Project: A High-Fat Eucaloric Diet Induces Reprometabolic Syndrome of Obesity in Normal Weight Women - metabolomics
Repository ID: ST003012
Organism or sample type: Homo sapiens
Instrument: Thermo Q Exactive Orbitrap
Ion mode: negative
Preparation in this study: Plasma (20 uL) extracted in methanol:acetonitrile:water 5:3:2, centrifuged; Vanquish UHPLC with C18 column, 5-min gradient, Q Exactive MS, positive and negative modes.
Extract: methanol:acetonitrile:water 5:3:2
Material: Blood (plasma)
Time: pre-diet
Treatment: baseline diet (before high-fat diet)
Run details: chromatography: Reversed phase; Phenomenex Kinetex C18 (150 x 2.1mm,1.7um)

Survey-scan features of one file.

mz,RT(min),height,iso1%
184.036,0.04,8.8e3,-
244.907,0.06,9.2e3,-
100.998,0.06,1.9e5,-
80.000,0.06,1.6e4,-
115.002,0.08,1.2e4,-
234.932,0.08,1.1e4,-
188.939,0.08,9.1e3,-
131.035,0.09,1.2e4,-
116.924,0.10,4.6e4,-
200.858,0.10,1.0e4,-
117.931,0.10,9.7e3,-
172.964,0.11,1.3e4,-
132.019,0.11,1.0e4,-
142.974,0.11,9.8e3,-
123.008,0.11,8.7e3,-
172.949,0.15,1.2e4,-
131.035,0.16,1.4e4,-
143.914,0.16,8.9e3,-
131.016,0.19,8.9e3,-
116.923,0.19,4.4e4,-
116.961,0.19,2.5e4,-
115.002,0.19,1.5e4,-
131.035,0.19,1.2e4,-
124.003,0.19,1.1e4,-
128.009,0.19,9.4e3,-
176.949,0.19,9.4e3,-
96.044,0.19,9.3e3,-
117.931,0.19,9.1e3,-
80.000,0.20,9.7e3,-
122.966,0.20,9.1e3,-
105.029,0.21,1.1e4,-
172.965,0.22,1.2e4,-
199.170,0.22,1.0e4,-
137.023,0.22,1.0e4,-
272.861,0.22,8.9e3,-
256.866,0.23,8.7e3,-
370.869,0.25,1.0e4,-
311.903,0.25,9.6e3,-
117.931,0.25,9.6e3,-
115.002,0.26,1.2e4,-
